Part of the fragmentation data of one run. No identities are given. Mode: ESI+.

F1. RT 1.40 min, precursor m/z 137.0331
97.9934, 35 | 100.9820, 6 | 105.0781, 9 | 105.9919, 8 | 106.9987, 69 | 107.9952, 12 | 116.0043, 100 | 117.0058, 9 | 117.9998, 9 | 119.0831, 7 | 121.0477, 8 | 122.9799, 8 | 124.0281, 7 | 125.0113, 25 | 128.0110, 7 | 134.0124, 8 | 134.9192, 8 | 134.9516, 11 | 134.9796, 23 | 135.0755, 8

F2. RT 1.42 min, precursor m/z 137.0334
92.0252, 4 | 92.0749, 4 | 97.9554, 4 | 97.9928, 36 | 98.9961, 4 | 102.0084, 5 | 106.9984, 64 | 107.0558, 4 | 108.0029, 7 | 114.9822, 5 | 115.0164, 6 | 116.0037, 100 | 116.9334, 5 | 117.0050, 6 | 118.0063, 5 | 119.0462, 4 | 119.9206, 5 | 125.0082, 26 | 127.9884, 4 | 129.9319, 4 | 134.9416, 8 | 134.9842, 4

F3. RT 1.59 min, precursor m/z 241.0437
83.0252, 7 | 96.9421, 6 | 120.9714, 6 | 147.9537, 5 | 162.9733, 100 | 163.0719, 5 | 163.9731, 14 | 164.9691, 19 | 171.0551, 7 | 177.1623, 5 | 180.9822, 45 | 181.9858, 6 | 182.9889, 6 | 190.9721, 5 | 200.9523, 7 | 205.1604, 5 | 212.1276, 9 | 214.0128, 6 | 216.0262, 5 | 218.9874, 5 | 223.1559, 5 | 228.1302, 6

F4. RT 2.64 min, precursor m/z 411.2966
97.9358, 32 | 118.9703, 28 | 151.0043, 65 | 160.1246, 40 | 177.1076, 32 | 229.9186, 31 | 255.0851, 32 | 261.1241, 42 | 271.9977, 28 | 290.8158, 35 | 305.1566, 100 | 332.0891, 35 | 333.0726, 32 | 337.1744, 32 | 348.9761, 33 | 351.0870, 35 | 352.9164, 28 | 360.0701, 32 | 389.4144, 29 | 409.2231, 32 | 409.3365, 37 | 409.3687, 33

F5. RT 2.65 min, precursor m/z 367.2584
101.0061, 42 | 155.0413, 40 | 160.1624, 38 | 162.9751, 34 | 163.0386, 39 | 192.9071, 49 | 205.9760, 42 | 209.1870, 38 | 211.0331, 32 | 246.0171, 41 | 255.0756, 34 | 261.1299, 100 | 266.9898, 44 | 280.0545, 41 | 281.0344, 34 | 288.9219, 46 | 289.0843, 37 | 293.1007, 39 | 299.0895, 38 | 299.1824, 37 | 306.0538, 50 | 319.1554, 36

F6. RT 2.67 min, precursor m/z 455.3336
101.0039, 23 | 175.0966, 24 | 177.1115, 24 | 180.9911, 21 | 248.9030, 20 | 249.1762, 21 | 259.0859, 19 | 305.1522, 33 | 312.9817, 22 | 336.3999, 21 | 341.1503, 28 | 349.1835, 100 | 350.1812, 26 | 367.8827, 22 | 371.2167, 24 | 374.0880, 24 | 379.1315, 24 | 410.9481, 21 | 415.1015, 19 | 436.0942, 20 | 453.2109, 46 | 453.3324, 21

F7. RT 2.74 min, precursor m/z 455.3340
102.8585, 8 | 133.0812, 8 | 137.0613, 9 | 160.9947, 9 | 179.9569, 8 | 199.0862, 8 | 210.9639, 8 | 258.7343, 9 | 269.1404, 8 | 296.2128, 8 | 303.1346, 13 | 305.1548, 24 | 306.1760, 12 | 349.1811, 100 | 350.1863, 34 | 366.0347, 9 | 377.0930, 8 | 391.0815, 8 | 423.2006, 13 | 452.2548, 13 | 453.1888, 8 | 453.3356, 14

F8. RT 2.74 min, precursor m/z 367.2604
166.0611, 12 | 177.1128, 16 | 193.0787, 10 | 194.8996, 11 | 205.0861, 12 | 211.0651, 11 | 215.1280, 20 | 217.1114, 31 | 221.0201, 14 | 226.0638, 11 | 236.9203, 12 | 237.0061, 12 | 260.9926, 11 | 261.1289, 100 | 262.1362, 28 | 265.1562, 11 | 267.0551, 12 | 309.2163, 11 | 331.1726, 11 | 365.1537, 24 | 365.1954, 15 | 365.2660, 18

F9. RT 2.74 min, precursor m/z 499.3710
152.0455, 12 | 187.0243, 8 | 196.0737, 8 | 265.8241, 10 | 267.1657, 8 | 268.0903, 9 | 289.1184, 8 | 305.1566, 9 | 323.9910, 10 | 344.8845, 8 | 349.1864, 22 | 357.0861, 8 | 372.2437, 8 | 391.1760, 9 | 393.2077, 100 | 394.2103, 27 | 395.2187, 20 | 422.9763, 10 | 426.9678, 8 | 467.2219, 16 | 477.2445, 10 | 499.3716, 8

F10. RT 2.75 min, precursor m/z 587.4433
138.0813, 25 | 173.0779, 23 | 192.8216, 23 | 197.1117, 23 | 213.8816, 26 | 245.0600, 25 | 301.0995, 24 | 305.0767, 23 | 374.1234, 23 | 419.0403, 23 | 438.2432, 29 | 458.5086, 28 | 467.1520, 23 | 481.2637, 100 | 482.2598, 54 | 483.2538, 25 | 503.8809, 23 | 524.1323, 25 | 556.2888, 34 | 558.2367, 26 | 571.1032, 23 | 585.8635, 34

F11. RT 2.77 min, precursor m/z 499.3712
166.0534, 5 | 181.0075, 5 | 199.0525, 5 | 205.0918, 5 | 298.3675, 5 | 338.0559, 5 | 347.1606, 5 | 349.1844, 33 | 350.1934, 7 | 363.2038, 5 | 373.1387, 5 | 391.1975, 7 | 391.9556, 5 | 393.2100, 100 | 394.2134, 12 | 431.7509, 5 | 452.2790, 5 | 469.2490, 5 | 487.0013, 5 | 496.2863, 8 | 497.1717, 5 | 497.2162, 7

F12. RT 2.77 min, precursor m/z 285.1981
68.9083, 36 | 120.0124, 25 | 127.0539, 25 | 131.0027, 27 | 133.0856, 100 | 154.0494, 24 | 156.9253, 26 | 177.1178, 30 | 179.1037, 25 | 195.1191, 27 | 195.9901, 25 | 201.0706, 28 | 201.1384, 25 | 205.1374, 26 | 208.0778, 26 | 208.9599, 29 | 211.0853, 34 | 217.1037, 31 | 253.0902, 31 | 269.1633, 27 | 282.1534, 27 | 283.1729, 71

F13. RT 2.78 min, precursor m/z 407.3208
85.1014, 11 | 107.0536, 12 | 133.0858, 17 | 154.0469, 10 | 177.0933, 11 | 205.0490, 10 | 214.0213, 12 | 240.7583, 12 | 261.1282, 14 | 283.1740, 99 | 284.1759, 28 | 288.0197, 10 | 305.1558, 100 | 328.1160, 10 | 349.8691, 10 | 379.1705, 13 | 388.2611, 11 | 389.1909, 16 | 389.2993, 14 | 405.2160, 15 | 405.2442, 24 | 405.4209, 10

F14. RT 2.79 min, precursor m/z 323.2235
112.0461, 11 | 161.1412, 10 | 164.9680, 9 | 164.9961, 9 | 165.1290, 10 | 174.1373, 10 | 177.0219, 10 | 179.0052, 9 | 189.0355, 11 | 217.1037, 100 | 217.1629, 10 | 218.1078, 10 | 219.1552, 9 | 222.0754, 10 | 230.1060, 10 | 265.1563, 10 | 275.2569, 10 | 287.1627, 10 | 299.0762, 13 | 313.2290, 10 | 321.1268, 19 | 321.7064, 10

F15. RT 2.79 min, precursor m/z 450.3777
107.0463, 19 | 133.0857, 17 | 140.1562, 8 | 152.0452, 7 | 199.0582, 7 | 211.1490, 7 | 221.1496, 13 | 224.1501, 7 | 227.0403, 7 | 255.0760, 6 | 255.1220, 7 | 276.0234, 7 | 277.0757, 6 | 283.1764, 11 | 291.1692, 6 | 305.0107, 7 | 327.2017, 100 | 328.2050, 23 | 331.2198, 6 | 403.1005, 6 | 405.7377, 7 | 447.2950, 6

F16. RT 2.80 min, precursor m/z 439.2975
116.0712, 16 | 117.0702, 18 | 123.1192, 14 | 161.0528, 16 | 195.0053, 15 | 196.1435, 15 | 228.1000, 15 | 234.1962, 15 | 261.1323, 17 | 283.1906, 16 | 286.0341, 15 | 289.1659, 14 | 297.1590, 15 | 305.1571, 100 | 306.1586, 29 | 328.9995, 14 | 378.0328, 15 | 402.2499, 17 | 419.2216, 15 | 423.2011, 51 | 437.2100, 22 | 437.2432, 36

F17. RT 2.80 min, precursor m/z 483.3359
50.9619, 7 | 152.0505, 7 | 154.0643, 7 | 199.0919, 12 | 220.9381, 8 | 258.1074, 10 | 261.1277, 8 | 288.9290, 8 | 305.1539, 11 | 310.1654, 8 | 349.1841, 100 | 350.1900, 32 | 350.8936, 9 | 351.1865, 13 | 385.0761, 8 | 416.6608, 8 | 439.2037, 7 | 444.0812, 9 | 467.2271, 14 | 478.0363, 7 | 480.2812, 10 | 481.2545, 20

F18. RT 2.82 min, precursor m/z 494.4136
113.0404, 15 | 131.0718, 19 | 133.0863, 32 | 146.0932, 16 | 161.1007, 15 | 179.0877, 15 | 192.9819, 14 | 214.0941, 15 | 218.0929, 16 | 283.1668, 20 | 285.0977, 15 | 307.1726, 22 | 325.1884, 23 | 327.1961, 40 | 349.1820, 21 | 370.1337, 16 | 371.2268, 100 | 372.2274, 28 | 393.2068, 69 | 403.9318, 18 | 406.3871, 16 | 467.2248, 21

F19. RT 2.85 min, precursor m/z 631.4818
146.0908, 21 | 162.0569, 20 | 173.0910, 19 | 182.0692, 19 | 285.1125, 20 | 325.1714, 20 | 334.2069, 20 | 340.1996, 19 | 347.1646, 20 | 393.2063, 48 | 447.4167, 26 | 481.2624, 100 | 482.2644, 22 | 489.5868, 19 | 499.2681, 23 | 511.2479, 37 | 522.1750, 20 | 525.2863, 99 | 526.2910, 25 | 527.2886, 20 | 601.2802, 21 | 629.2020, 26

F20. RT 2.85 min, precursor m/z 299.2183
82.0110, 18 | 95.0585, 21 | 100.0484, 18 | 110.0664, 18 | 140.1455, 34 | 170.1147, 26 | 194.0781, 20 | 197.0883, 100 | 200.0926, 20 | 203.1386, 19 | 215.0268, 20 | 238.0058, 19 | 238.9892, 19 | 243.2472, 22 | 252.1097, 18 | 256.1161, 18 | 257.2453, 26 | 263.7355, 33 | 277.1053, 21 | 297.1405, 34 | 297.2068, 24 | 299.2150, 31

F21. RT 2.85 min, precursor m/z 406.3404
107.0436, 12 | 131.0368, 9 | 169.1091, 10 | 177.1115, 10 | 182.0853, 11 | 204.0500, 10 | 206.0161, 10 | 207.1029, 9 | 211.0622, 10 | 227.0462, 11 | 233.0706, 10 | 238.0949, 10 | 280.9079, 13 | 283.1738, 100 | 284.1749, 23 | 291.1011, 9 | 308.1569, 10 | 325.1238, 13 | 336.1414, 10 | 370.1732, 10 | 379.1826, 10 | 388.1238, 9

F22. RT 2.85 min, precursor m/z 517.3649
144.0846, 11 | 177.1092, 10 | 191.1122, 10 | 195.0079, 11 | 212.1477, 10 | 215.0677, 10 | 231.0124, 10 | 243.1134, 10 | 305.1556, 100 | 306.1568, 14 | 307.1481, 10 | 326.1005, 11 | 350.2004, 15 | 395.1942, 13 | 415.1885, 13 | 415.2642, 15 | 424.1721, 11 | 441.1420, 12 | 499.2325, 10 | 509.1385, 10 | 514.2640, 21 | 515.2245, 44

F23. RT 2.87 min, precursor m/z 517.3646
152.0504, 15 | 180.0690, 11 | 191.0929, 10 | 209.0347, 12 | 222.0545, 11 | 239.0785, 11 | 261.1312, 17 | 305.1552, 100 | 306.1601, 22 | 332.1257, 10 | 349.1883, 14 | 350.1893, 12 | 354.0092, 10 | 393.2134, 11 | 413.1059, 10 | 418.1852, 11 | 419.1543, 10 | 470.2323, 16 | 488.1745, 12 | 514.2674, 22 | 515.2285, 12 | 515.2742, 24

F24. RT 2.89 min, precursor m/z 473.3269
137.0963, 12 | 145.0992, 12 | 149.0206, 12 | 153.0484, 14 | 215.1349, 14 | 237.0889, 17 | 261.1307, 100 | 262.1385, 26 | 263.1284, 18 | 269.1115, 13 | 277.1652, 13 | 299.0142, 12 | 306.1622, 19 | 319.1227, 12 | 327.2048, 12 | 337.0909, 12 | 356.1993, 12 | 378.0715, 12 | 381.0994, 12 | 470.2442, 22 | 471.1796, 21 | 471.2126, 21

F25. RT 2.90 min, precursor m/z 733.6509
114.0668, 25 | 124.0815, 25 | 154.1224, 39 | 292.1937, 25 | 304.1503, 27 | 310.2084, 71 | 336.1807, 100 | 337.1804, 57 | 338.0854, 46 | 350.0778, 25 | 445.1554, 39 | 458.2539, 100 | 490.2901, 27 | 517.2876, 33 | 521.3256, 40 | 525.2863, 27 | 550.7349, 24 | 553.3976, 39 | 554.3966, 37 | 701.4413, 69 | 729.8011, 24 | 731.3596, 26

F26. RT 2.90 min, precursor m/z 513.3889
142.0567, 10 | 173.0806, 9 | 174.9154, 12 | 225.1254, 10 | 283.1716, 16 | 305.1572, 100 | 305.2019, 10 | 306.1679, 10 | 349.1818, 35 | 378.2379, 10 | 390.1810, 10 | 393.2095, 31 | 394.2173, 28 | 412.7381, 10 | 427.2065, 11 | 430.0781, 10 | 437.2097, 10 | 456.2915, 10 | 467.2244, 12 | 495.2760, 12 | 496.2735, 15 | 511.2438, 22

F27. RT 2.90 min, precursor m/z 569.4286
140.0832, 29 | 165.0370, 29 | 177.0987, 36 | 243.1160, 30 | 259.1149, 30 | 298.1374, 31 | 313.2763, 29 | 343.1536, 29 | 371.2386, 30 | 373.1889, 32 | 391.1891, 30 | 393.2081, 50 | 434.7250, 30 | 435.2355, 30 | 437.2331, 100 | 499.2480, 40 | 527.2441, 31 | 528.2470, 35 | 539.2767, 35 | 540.2771, 35 | 551.2830, 79 | 567.3311, 95

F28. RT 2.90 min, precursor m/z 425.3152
107.0869, 18 | 109.1020, 18 | 126.0986, 19 | 144.0871, 18 | 149.1323, 19 | 151.0657, 23 | 166.1201, 18 | 170.0726, 20 | 212.0899, 23 | 213.1015, 23 | 217.1038, 24 | 229.1260, 25 | 261.1288, 38 | 305.1573, 100 | 306.1533, 23 | 368.2538, 44 | 370.2079, 19 | 380.1700, 24 | 386.2746, 44 | 404.2768, 19 | 423.1955, 20 | 423.2441, 23

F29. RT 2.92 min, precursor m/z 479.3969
105.0714, 66 | 131.1281, 66 | 212.9834, 83 | 227.1243, 68 | 229.1471, 75 | 239.9625, 65 | 250.1327, 70 | 252.1826, 66 | 252.9321, 83 | 260.0869, 73 | 303.1382, 76 | 307.1588, 69 | 348.2187, 70 | 349.1769, 99 | 357.2029, 66 | 360.2066, 66 | 363.0637, 65 | 371.1658, 70 | 382.0480, 100 | 387.1603, 82 | 412.1886, 66 | 441.2363, 97

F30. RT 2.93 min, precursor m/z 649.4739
140.1445, 5 | 185.0241, 6 | 215.1058, 5 | 225.1015, 5 | 248.8503, 5 | 305.1585, 7 | 325.2353, 5 | 393.2057, 13 | 419.7007, 5 | 437.2334, 100 | 438.2365, 15 | 439.2410, 7 | 481.1784, 5 | 501.1689, 5 | 538.8263, 7 | 540.2083, 5 | 584.3043, 5 | 599.3061, 6 | 625.7070, 5 | 646.3403, 11 | 647.3486, 8 | 647.3929, 7

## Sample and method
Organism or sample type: Cyanobacteria
Acquired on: maXis
Study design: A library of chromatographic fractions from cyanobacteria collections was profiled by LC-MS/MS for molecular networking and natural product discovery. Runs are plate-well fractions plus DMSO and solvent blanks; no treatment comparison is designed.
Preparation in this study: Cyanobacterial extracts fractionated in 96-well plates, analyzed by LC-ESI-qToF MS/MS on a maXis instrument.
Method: LC-ESI-qToF MS/MS, maXis
Study: Cyanobacteria
Repository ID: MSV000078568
